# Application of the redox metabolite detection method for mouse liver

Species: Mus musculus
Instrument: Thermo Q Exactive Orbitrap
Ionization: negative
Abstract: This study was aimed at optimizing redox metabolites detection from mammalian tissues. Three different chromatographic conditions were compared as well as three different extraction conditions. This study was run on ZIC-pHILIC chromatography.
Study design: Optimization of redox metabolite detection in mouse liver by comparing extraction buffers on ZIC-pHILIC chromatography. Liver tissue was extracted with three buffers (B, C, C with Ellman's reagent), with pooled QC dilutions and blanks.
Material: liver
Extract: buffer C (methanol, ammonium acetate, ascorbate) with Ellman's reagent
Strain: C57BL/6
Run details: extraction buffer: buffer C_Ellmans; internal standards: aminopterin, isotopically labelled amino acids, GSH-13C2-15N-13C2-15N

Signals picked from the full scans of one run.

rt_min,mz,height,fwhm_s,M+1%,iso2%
12.63,192.920,4.9e4,99,-,-
12.66,216.015,7.3e4,24,-,-
12.66,224.916,7.0e4,68,-,-
12.70,229.959,7.7e4,26,-,-
12.70,116.983,3.1e4,24,-,-
12.74,96.978,7.4e4,22,-,-
12.81,129.019,2.0e5,139,-,-
12.81,152.989,1.9e5,9,-,-
12.81,364.991,1.9e5,4,11,-
12.81,260.993,1.4e5,5,-,-
12.81,426.938,1.3e5,4,-,-
12.81,124.007,1.2e5,9,-,-
12.81,155.000,1.0e5,9,-,-
12.81,276.987,8.7e4,8,-,-
12.81,416.948,8.1e4,4,-,-
12.81,503.055,7.8e4,4,-,-
12.81,171.007,5.8e4,7,-,-
12.81,350.976,5.3e4,5,-,-
12.81,177.029,5.2e4,9,-,-
12.81,332.063,4.6e4,7,-,-
12.81,133.014,4.6e4,31,-,-
12.81,286.060,4.3e4,9,-,-
12.81,238.870,3.9e4,20,-,-
12.81,179.056,3.0e4,50,-,-
12.85,240.871,5.3e4,19,-,-
12.88,131.083,4.1e5,20,-,-
12.88,90.971,2.6e5,107,-,-
12.88,198.954,6.8e4,255,-,-
12.88,237.871,3.5e4,17,-,-
12.92,154.948,1.8e5,64,-,-
12.92,285.154,4.5e4,14,-,-
12.92,396.971,3.6e4,12,-,-
12.95,100.986,2.0e5,261,-,-
12.95,189.004,9.8e4,20,-,-
12.95,132.086,3.0e4,22,-,-
12.99,138.020,9.9e4,11,-,-
13.03,89.024,4.8e5,26,-,-
13.03,121.030,3.1e5,15,-,-
13.06,96.977,7.0e4,11,-,-
13.06,105.936,3.5e4,100,-,-
